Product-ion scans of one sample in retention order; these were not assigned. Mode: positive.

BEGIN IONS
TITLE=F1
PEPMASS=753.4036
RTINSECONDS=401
753.4034 100
749.4687 34
750.4716 32
751.4197 31
751.4748 28
693.3887 15
453.2971 12
633.3565 12
573.3545 10
691.3978 7
END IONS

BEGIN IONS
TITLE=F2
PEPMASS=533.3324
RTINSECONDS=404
533.3318 100
255.2320 73
531.3868 46
227.2009 20
177.1143 9
325.2721 9
133.0880 8
307.2659 6
522.3447 5
89.0576 5
END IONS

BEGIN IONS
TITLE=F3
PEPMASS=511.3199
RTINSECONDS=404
511.3181 100
255.2327 50
133.0854 10
89.0593 8
256.2345 7
509.3350 6
508.8403 5
177.1128 5
508.3047 4
211.2084 3
END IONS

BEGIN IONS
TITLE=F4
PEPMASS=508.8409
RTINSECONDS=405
255.2346 100
507.2938 11
133.0855 11
188.1039 9
256.2372 9
142.0278 8
166.0902 8
500.3231 7
211.2068 7
97.0984 6
END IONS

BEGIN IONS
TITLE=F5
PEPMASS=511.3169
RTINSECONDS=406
511.3216 100
255.2327 65
227.2022 36
142.0223 12
85.1010 9
509.3482 6
233.1784 6
97.0669 5
256.2426 5
124.0447 5
END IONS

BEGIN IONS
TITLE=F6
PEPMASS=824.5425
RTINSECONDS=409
824.5426 100
820.5905 3
595.3304 3
256.2385 2
255.2296 2
END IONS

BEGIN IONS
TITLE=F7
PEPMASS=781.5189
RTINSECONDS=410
779.5129 100
781.5190 11
END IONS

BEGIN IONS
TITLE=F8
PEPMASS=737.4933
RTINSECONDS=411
735.4875 100
737.4932 11
END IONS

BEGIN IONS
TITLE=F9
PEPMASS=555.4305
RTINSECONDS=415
255.2322 100
256.2357 18
537.4009 17
555.4293 7
538.4025 6
133.0856 3
89.0592 2
END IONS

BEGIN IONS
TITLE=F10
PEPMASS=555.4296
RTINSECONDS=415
255.2324 100
537.4005 24
256.2356 18
555.4293 9
538.4028 7
133.0859 3
89.0597 2
END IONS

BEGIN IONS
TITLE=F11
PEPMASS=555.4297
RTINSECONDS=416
255.2323 100
537.3998 17
256.2353 17
538.4060 6
133.0865 6
555.4283 5
552.2665 3
89.0592 3
END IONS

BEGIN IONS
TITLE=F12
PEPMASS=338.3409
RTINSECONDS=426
338.3381 100
128.1051 9
303.3164 8
86.0592 8
321.3149 7
269.3114 7
81.0702 6
85.1028 5
170.1566 5
296.3341 5
END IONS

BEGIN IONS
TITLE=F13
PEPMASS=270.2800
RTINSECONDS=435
270.2812 100
228.2335 19
121.1018 15
99.1175 9
221.1842 8
97.0940 7
85.1026 6
151.1131 6
END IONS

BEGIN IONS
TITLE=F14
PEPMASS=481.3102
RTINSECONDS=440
481.3080 100
283.2643 74
133.0852 24
89.0594 19
284.2682 18
177.1127 11
221.1366 4
155.0982 4
175.0957 3
85.1025 3
END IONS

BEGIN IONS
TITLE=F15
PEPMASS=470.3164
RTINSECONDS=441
283.2631 100
284.2698 11
470.3129 10
166.0908 7
239.2420 6
89.0607 5
210.1174 4
422.2566 4
133.0862 4
109.0988 4
END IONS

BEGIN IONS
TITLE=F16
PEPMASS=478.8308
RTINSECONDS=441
283.2635 100
284.2632 23
133.0859 15
89.0579 10
177.1124 8
470.8138 6
422.9991 5
87.0436 5
151.0936 4
81.0709 4
END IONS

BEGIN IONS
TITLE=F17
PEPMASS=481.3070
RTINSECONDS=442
481.3062 100
283.2627 19
133.0875 5
284.2690 4
479.3350 3
89.0592 3
239.2361 2
177.1111 1
478.2904 1
478.8271 1
END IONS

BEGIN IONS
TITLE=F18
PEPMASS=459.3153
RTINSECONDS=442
283.2623 100
133.0852 20
89.0593 19
177.1172 11
284.2653 11
221.1397 6
457.2868 6
457.3335 5
340.2034 5
285.2705 4
END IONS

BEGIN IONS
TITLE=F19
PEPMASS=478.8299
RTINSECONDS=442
283.2644 100
284.2654 41
133.0883 28
177.1176 18
285.2523 16
155.1027 13
252.0571 10
166.0902 9
353.1842 8
470.3248 8
END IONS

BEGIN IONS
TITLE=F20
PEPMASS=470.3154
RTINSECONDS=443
283.2644 100
284.2652 43
177.1130 31
239.2356 24
84.0793 23
467.2997 23
467.8413 23
322.3270 23
121.1052 21
207.1196 20
END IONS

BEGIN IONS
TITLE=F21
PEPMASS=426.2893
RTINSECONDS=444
283.2616 100
129.0581 32
175.0952 30
382.9946 28
122.0718 27
85.0248 25
308.2650 24
83.0874 23
104.0547 23
318.1465 23
END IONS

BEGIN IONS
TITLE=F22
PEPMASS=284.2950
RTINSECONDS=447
284.2912 100
261.8475 16
102.9500 13
254.8866 13
242.2810 11
199.0968 7
259.8923 7
END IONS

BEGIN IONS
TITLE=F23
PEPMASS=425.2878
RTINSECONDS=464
425.2885 100
165.0903 6
397.2498 6
259.2463 5
279.1413 4
409.3939 4
305.2412 3
121.0860 3
415.3051 3
203.1246 3
END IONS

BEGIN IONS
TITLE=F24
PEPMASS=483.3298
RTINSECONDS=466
481.3483 100
483.3275 100
165.0939 11
87.0460 11
147.1201 11
161.1363 9
387.0184 9
417.3740 9
439.3259 8
133.0868 8
END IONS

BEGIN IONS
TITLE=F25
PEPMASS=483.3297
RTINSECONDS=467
481.3492 100
483.3320 46
87.0362 8
481.2548 6
197.1521 5
464.3160 5
465.3824 5
83.0853 5
214.1524 5
464.3796 4
END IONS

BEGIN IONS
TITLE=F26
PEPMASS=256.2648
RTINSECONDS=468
256.2682 100
121.0849 11
111.0794 10
173.1390 9
154.9469 7
233.9046 7
230.2491 7
201.1655 6
END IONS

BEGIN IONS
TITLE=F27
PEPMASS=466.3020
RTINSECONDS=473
466.3015 100
163.1424 90
227.1794 79
298.2831 62
464.2765 54
203.1801 50
109.0996 47
311.2907 46
405.2990 46
164.0354 44
END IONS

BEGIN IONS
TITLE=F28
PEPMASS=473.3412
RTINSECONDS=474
311.2942 100
312.2980 30
89.0599 28
471.3316 21
133.0854 20
177.1088 11
470.3483 6
175.1363 5
171.1388 5
98.9853 5
END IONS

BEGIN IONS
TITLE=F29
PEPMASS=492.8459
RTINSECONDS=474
311.2953 100
89.0592 30
133.0858 26
312.2953 18
177.1120 12
221.1429 7
267.2697 4
124.0855 4
199.1288 4
116.9976 3
END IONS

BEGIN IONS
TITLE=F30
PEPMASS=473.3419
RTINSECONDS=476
311.2937 100
89.0583 36
133.0856 30
177.1119 26
312.3022 15
471.3230 8
221.1385 7
117.0878 6
313.2960 5
124.0796 4
END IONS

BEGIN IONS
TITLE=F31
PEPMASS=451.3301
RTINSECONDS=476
311.2957 100
89.0608 50
177.1113 34
133.0846 27
312.2985 20
183.1737 16
184.1833 9
283.1870 9
115.0746 8
311.3424 8
END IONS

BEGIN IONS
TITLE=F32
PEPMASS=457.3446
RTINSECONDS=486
457.3465 100
298.2557 19
299.2618 14
311.3009 14
455.3516 13
97.1041 12
240.2763 12
84.0430 10
101.0452 8
172.0777 8
END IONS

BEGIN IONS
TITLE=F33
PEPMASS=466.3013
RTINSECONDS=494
466.3028 100
177.1637 22
133.0884 16
87.0455 13
126.0270 11
149.1157 11
189.1594 11
303.1450 11
408.3440 11
81.0734 10
END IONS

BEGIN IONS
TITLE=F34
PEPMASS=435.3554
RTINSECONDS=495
98.9841 100
116.9956 15
433.2972 11
179.0003 4
333.1703 4
180.9841 4
283.2570 4
267.1755 3
372.7995 3
393.2000 3
END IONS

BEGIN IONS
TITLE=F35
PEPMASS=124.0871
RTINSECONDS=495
124.0863 100
124.0379 11
123.8789 5
123.0731 4
123.0935 4
END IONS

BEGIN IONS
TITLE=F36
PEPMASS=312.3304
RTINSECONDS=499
312.3268 100
85.1036 5
145.1035 5
135.1580 4
275.2188 4
275.2874 4
100.0509 4
267.2682 3
111.0797 3
310.3083 3
END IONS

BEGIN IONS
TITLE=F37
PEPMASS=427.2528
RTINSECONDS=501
109.1024 100
427.2554 49
127.1102 36
393.3685 19
213.0080 19
267.2664 13
229.9975 13
214.9888 12
205.1929 11
411.3869 11
END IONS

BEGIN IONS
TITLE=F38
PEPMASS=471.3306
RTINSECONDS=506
471.3302 100
469.3925 31
468.2939 13
469.2460 12
468.4206 11
89.0594 11
157.1412 11
105.0414 10
427.3568 10
155.0148 9
END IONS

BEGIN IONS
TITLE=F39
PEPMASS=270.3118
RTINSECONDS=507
270.3145 100
196.1036 8
85.1001 6
242.2568 6
END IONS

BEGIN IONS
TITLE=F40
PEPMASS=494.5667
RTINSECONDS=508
494.5699 100
98.9841 18
173.0289 10
461.2881 10
151.0162 9
116.9949 8
270.3148 8
435.3160 8
267.1713 6
435.2456 6
END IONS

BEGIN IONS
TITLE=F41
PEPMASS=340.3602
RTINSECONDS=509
340.3556 100
338.3462 84
81.0688 29
338.1812 15
212.2033 14
128.1043 13
184.0739 11
240.2258 11
86.0593 10
95.0834 10
END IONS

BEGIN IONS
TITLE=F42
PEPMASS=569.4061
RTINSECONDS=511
569.4023 100
566.4114 19
173.1534 11
567.4240 8
117.0894 8
81.0302 7
115.1126 6
567.5732 6
275.1071 6
567.5447 6
END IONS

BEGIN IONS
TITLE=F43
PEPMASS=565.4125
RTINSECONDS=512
565.4100 100
282.2800 20
311.2916 15
117.0869 10
157.1169 8
311.2636 8
309.3259 8
310.3163 7
312.2975 6
99.0844 6
END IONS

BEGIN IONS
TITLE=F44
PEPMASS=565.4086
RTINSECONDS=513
565.4080 100
282.2786 20
117.0892 17
310.3069 16
311.2947 12
398.7815 8
87.0454 8
327.3380 8
563.3271 8
117.0574 8
END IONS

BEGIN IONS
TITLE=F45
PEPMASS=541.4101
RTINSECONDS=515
541.4056 100
87.0466 13
311.2933 12
283.2830 11
538.5345 9
539.5379 9
282.2789 7
254.2595 6
349.2711 5
160.1089 5
END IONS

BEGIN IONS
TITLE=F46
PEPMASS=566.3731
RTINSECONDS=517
311.2934 100
566.3696 72
227.2017 59
282.2847 31
310.3083 18
564.4445 17
312.2953 17
563.3637 16
183.1742 14
541.3857 10
END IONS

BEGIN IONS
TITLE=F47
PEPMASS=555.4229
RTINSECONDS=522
137.1309 100
117.0888 79
87.0452 78
553.4140 74
227.1991 73
536.5017 67
553.3472 58
305.1298 52
538.5128 44
119.0843 43
END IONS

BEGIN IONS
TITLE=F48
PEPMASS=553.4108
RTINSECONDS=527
553.4103 100
233.1805 8
117.0931 7
244.1702 7
175.1324 6
349.2575 6
296.2613 6
509.5538 5
99.0809 5
533.4642 5
END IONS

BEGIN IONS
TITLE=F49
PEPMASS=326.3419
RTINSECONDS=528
326.3445 100
237.1208 9
85.0649 8
209.1147 7
283.8843 7
89.0602 6
259.8731 6
309.2625 6
141.0778 6
308.2023 6
END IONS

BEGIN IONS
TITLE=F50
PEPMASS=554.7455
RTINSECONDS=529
117.0905 100
175.1310 48
186.1237 29
81.0304 26
551.6292 21
101.0938 19
233.1691 19
537.4918 15
291.2097 15
280.2578 15
END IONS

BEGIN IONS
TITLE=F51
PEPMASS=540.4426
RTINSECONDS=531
540.4409 100
282.2778 86
538.5371 41
537.5394 36
281.2967 28
500.2698 21
283.2770 19
210.1116 18
117.0909 17
299.3136 13
END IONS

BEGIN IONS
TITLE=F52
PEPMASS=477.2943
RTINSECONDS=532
98.9833 100
365.1645 37
267.1777 25
435.3586 19
253.0424 19
421.2155 14
116.9935 13
436.3651 9
475.3114 9
147.1184 9
END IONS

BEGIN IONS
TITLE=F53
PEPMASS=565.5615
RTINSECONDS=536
565.5661 100
282.2797 93
310.3090 62
283.2778 38
299.3075 32
309.3175 26
311.3159 25
281.2976 25
117.0919 16
327.3302 13
END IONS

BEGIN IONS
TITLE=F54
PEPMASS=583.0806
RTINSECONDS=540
117.0904 100
566.5615 25
215.1359 24
233.1783 21
176.1369 19
234.1843 18
81.0335 16
175.1331 16
247.8319 15
77.0628 15
END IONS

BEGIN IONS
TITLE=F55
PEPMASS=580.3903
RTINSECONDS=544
580.3854 100
282.2780 20
175.1316 17
273.1831 15
577.4869 13
233.1743 13
117.0932 12
157.1190 11
283.2919 10
255.2306 10
END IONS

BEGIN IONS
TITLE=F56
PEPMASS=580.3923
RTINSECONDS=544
580.3881 100
117.0893 27
244.1692 23
297.3058 23
255.2328 21
535.5117 20
389.2600 19
291.2243 17
380.2504 17
577.5206 17
END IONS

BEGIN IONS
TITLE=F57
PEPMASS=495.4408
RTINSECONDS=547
98.9824 100
493.5534 68
493.2167 33
435.3739 32
87.0411 28
268.1780 26
267.2639 24
437.2297 22
155.0951 21
133.0842 19
END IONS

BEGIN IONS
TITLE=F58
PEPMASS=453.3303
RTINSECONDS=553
453.3343 100
187.0349 68
451.2111 18
402.4816 13
133.0888 10
188.0440 9
228.0643 8
451.3905 8
335.1886 8
435.3608 8
END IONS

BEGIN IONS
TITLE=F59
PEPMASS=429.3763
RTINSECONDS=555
427.2997 100
429.3700 45
165.0900 37
177.0953 18
413.3464 15
166.0914 14
167.0758 11
413.2975 11
149.1289 10
179.0745 10
END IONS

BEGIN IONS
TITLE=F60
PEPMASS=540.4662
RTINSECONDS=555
282.2778 100
537.5392 34
87.0427 32
298.2379 23
250.2546 23
268.2623 22
299.3034 22
316.2499 20
283.2872 17
281.2934 14
END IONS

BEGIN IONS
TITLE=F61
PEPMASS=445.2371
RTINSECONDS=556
445.2409 100
443.3372 48
443.3005 21
359.0247 18
436.4267 16
399.2250 12
147.1177 11
151.1578 9
177.0746 9
123.0950 9
END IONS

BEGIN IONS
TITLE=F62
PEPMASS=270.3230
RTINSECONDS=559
83.0875 100
90.0581 80
109.0976 56
252.1506 47
END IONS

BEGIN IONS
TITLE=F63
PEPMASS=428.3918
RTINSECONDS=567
191.1060 100
428.3894 83
281.1388 78
163.0891 71
134.1071 62
220.1373 55
162.0726 53
201.1197 53
180.8737 52
267.2656 52
END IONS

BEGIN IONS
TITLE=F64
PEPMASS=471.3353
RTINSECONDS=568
471.3303 100
468.4286 7
364.1076 5
148.0554 5
109.0997 5
111.1166 5
469.3820 5
167.0669 5
177.1109 5
469.3193 4
END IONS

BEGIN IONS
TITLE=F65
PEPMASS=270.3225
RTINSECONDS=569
80.0132 100
124.1145 89
182.1905 70
111.0771 67
100.1192 63
END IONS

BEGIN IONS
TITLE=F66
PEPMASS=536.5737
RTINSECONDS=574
282.2816 100
281.2939 25
299.3095 19
87.0457 14
534.4871 12
284.2922 12
518.5034 11
283.2757 10
336.2197 10
364.1587 10
END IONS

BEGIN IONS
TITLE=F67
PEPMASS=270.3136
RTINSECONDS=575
270.3145 100
85.1017 8
END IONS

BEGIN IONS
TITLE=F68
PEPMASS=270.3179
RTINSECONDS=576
270.3152 100
129.9602 5
149.0714 5
224.8361 4
END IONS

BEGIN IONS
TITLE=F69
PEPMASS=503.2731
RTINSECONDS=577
503.2785 100
501.3325 14
457.2812 9
258.3243 6
214.1418 6
458.2926 5
501.4787 5
351.0098 5
201.1715 4
250.2532 4
END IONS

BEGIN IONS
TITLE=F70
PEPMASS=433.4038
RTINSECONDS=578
98.9841 100
433.4080 20
116.9944 15
268.1882 3
431.3576 3
267.1756 3
149.1377 2
END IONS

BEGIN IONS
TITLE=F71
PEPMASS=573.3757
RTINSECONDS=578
570.5472 100
552.5410 72
571.5520 54
298.3118 34
553.5421 24
534.5300 22
266.2857 18
280.3018 13
535.5320 13
284.2932 12
END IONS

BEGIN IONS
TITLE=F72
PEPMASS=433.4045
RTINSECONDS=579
98.9839 100
433.4059 27
116.9935 7
267.1753 5
140.0759 2
END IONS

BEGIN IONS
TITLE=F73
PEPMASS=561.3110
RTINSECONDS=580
559.3798 100
282.2786 24
515.3160 15
516.3264 9
310.3155 8
189.1605 7
327.3389 7
175.1635 6
299.2965 6
309.3215 5
END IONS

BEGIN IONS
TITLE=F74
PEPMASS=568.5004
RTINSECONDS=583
282.2809 100
326.2680 71
565.5721 32
550.5173 31
310.3091 26
296.2953 23
344.2790 20
566.5712 18
283.2797 17
327.3361 14
END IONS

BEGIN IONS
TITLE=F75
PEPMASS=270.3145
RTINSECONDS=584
270.3147 100
225.2177 4
END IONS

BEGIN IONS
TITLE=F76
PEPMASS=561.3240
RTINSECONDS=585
559.3810 100
561.3261 93
282.2807 23
559.5160 18
175.1465 12
310.3080 9
309.3254 7
138.0909 6
135.1125 6
222.9907 6
END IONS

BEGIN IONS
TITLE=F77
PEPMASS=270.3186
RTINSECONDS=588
270.3170 100
186.2364 9
85.1015 9
141.1646 5
226.2537 4
268.2628 4
210.2332 3
END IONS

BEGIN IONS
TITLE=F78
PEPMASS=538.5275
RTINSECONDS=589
536.5758 100
282.2798 90
264.2666 63
520.5084 43
521.5173 39
536.4424 37
283.2852 29
145.1027 26
299.3083 22
284.2932 18
END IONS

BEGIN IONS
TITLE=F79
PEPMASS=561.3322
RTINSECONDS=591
559.3781 100
310.3118 21
515.3210 16
559.5103 12
186.1253 6
333.1680 6
297.2945 6
519.0049 6
291.1900 6
516.3339 5
END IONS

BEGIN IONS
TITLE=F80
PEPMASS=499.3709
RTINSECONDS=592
499.3733 100
133.0240 39
87.0449 18
281.1392 13
81.0346 9
457.2729 8
264.2773 7
223.1177 7
497.2402 7
134.0237 7
END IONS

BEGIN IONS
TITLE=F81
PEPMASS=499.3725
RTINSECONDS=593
499.3734 100
133.0245 47
497.3454 13
497.2731 10
261.1641 9
451.3221 9
264.2718 8
162.1277 8
203.1219 8
496.4257 7
END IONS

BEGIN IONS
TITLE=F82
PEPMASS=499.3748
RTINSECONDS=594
499.3738 100
133.0263 37
87.0449 10
422.9390 10
497.2734 10
264.2679 9
154.0056 6
254.2461 6
223.1074 6
109.0251 5
END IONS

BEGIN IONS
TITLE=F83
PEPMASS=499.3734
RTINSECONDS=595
499.3746 100
133.0234 36
175.1362 8
475.4071 7
264.2722 7
478.3526 6
429.3106 6
263.2426 5
444.3598 5
457.0809 5
END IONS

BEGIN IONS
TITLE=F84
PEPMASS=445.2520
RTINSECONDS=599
443.3048 100
399.2289 56
443.3394 55
210.9396 39
215.1400 25
359.0363 25
225.0342 23
123.1137 23
208.8936 17
401.9931 17
END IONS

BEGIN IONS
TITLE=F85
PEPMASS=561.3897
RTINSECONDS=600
559.3813 100
561.3920 73
264.2690 58
195.0394 35
546.5269 26
282.2804 25
515.3178 16
265.2559 14
557.1502 6
262.2586 5
END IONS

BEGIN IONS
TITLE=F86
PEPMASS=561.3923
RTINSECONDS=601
559.3811 100
264.2672 43
546.5297 37
559.5156 27
195.0408 19
559.8569 14
310.3080 11
515.3524 11
517.3186 9
559.2626 9
END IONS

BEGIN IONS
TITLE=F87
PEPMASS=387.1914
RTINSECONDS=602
385.2592 100
295.1889 27
101.0673 21
133.9280 21
292.2726 20
223.0605 19
311.2260 16
299.1710 14
END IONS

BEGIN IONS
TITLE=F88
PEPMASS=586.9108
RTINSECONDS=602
583.9165 100
584.5332 94
162.0898 89
586.9041 89
565.8919 81
285.9605 79
584.5701 79
583.4376 66
585.2988 64
284.2918 60
END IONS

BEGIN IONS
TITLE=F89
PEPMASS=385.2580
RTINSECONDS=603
385.2571 100
383.2774 35
341.1946 29
338.3444 12
99.0848 9
192.1060 9
238.2219 9
299.1058 9
316.1956 7
268.2613 6
END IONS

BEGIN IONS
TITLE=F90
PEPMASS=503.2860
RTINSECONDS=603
503.2812 100
501.3907 11
501.3445 11
457.2773 8
501.2939 6
482.9798 6
113.0586 5
501.1949 4
400.2386 4
457.3077 4
END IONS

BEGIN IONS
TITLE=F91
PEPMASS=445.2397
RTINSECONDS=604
445.2393 100
443.3273 14
443.3054 12
399.2426 11
443.4478 6
257.8349 5
189.1569 5
372.4321 5
345.1034 5
341.1910 4
END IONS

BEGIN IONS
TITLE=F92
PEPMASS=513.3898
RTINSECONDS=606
513.3866 100
510.8549 15
510.5086 14
457.3299 12
408.3766 12
87.0485 12
510.4066 12
147.0385 11
489.8123 11
511.8531 11
END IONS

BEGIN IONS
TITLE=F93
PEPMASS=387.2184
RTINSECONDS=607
385.2555 100
341.1918 23
212.9839 17
385.2177 14
283.1589 11
137.0593 10
381.0164 9
END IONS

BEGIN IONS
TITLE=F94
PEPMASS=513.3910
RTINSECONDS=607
513.3887 100
147.0405 12
511.3994 4
226.8917 4
491.8336 4
471.2800 4
200.2009 3
283.2730 3
432.1085 3
511.3273 3
END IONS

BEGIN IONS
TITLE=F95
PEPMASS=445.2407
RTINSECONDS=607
445.2404 100
399.2354 15
443.3394 15
443.3050 11
427.3133 7
229.1591 7
419.2437 7
218.0867 6
443.2697 6
88.0466 5
END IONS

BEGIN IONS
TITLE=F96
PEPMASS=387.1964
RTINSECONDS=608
387.1993 100
385.2587 15
276.2093 7
385.2942 6
384.2790 5
227.2189 5
254.8253 5
172.9917 4
296.2019 3
341.1922 3
END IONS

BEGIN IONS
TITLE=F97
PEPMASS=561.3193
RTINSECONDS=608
559.3765 100
559.5189 18
515.3200 13
264.2690 11
309.3279 8
282.2781 7
457.2784 7
559.4600 6
559.1331 6
141.1627 5
END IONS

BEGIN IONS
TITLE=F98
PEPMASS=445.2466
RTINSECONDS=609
445.2430 100
443.2942 40
443.3326 24
399.2263 11
216.1584 7
327.2265 7
206.8758 4
322.7732 4
389.1628 4
442.8210 4
END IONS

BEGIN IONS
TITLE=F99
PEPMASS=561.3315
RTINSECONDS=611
559.3825 100
559.5233 47
457.2792 11
309.3180 9
268.3085 9
515.3193 7
558.4573 7
297.0139 6
388.0500 6
394.2127 6
END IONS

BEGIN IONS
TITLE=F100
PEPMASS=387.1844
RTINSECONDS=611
385.2581 100
341.1906 30
297.1129 26
206.1504 23
88.0464 20
181.1208 20
248.9562 20
298.2048 20
349.1858 18
97.0137 17
END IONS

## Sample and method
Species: Homo sapiens
Acquired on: maXis
Study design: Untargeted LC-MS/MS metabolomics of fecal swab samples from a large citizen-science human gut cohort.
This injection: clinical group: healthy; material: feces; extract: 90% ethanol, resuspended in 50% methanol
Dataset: AmericanGut3K dataset
Tags: Fecal
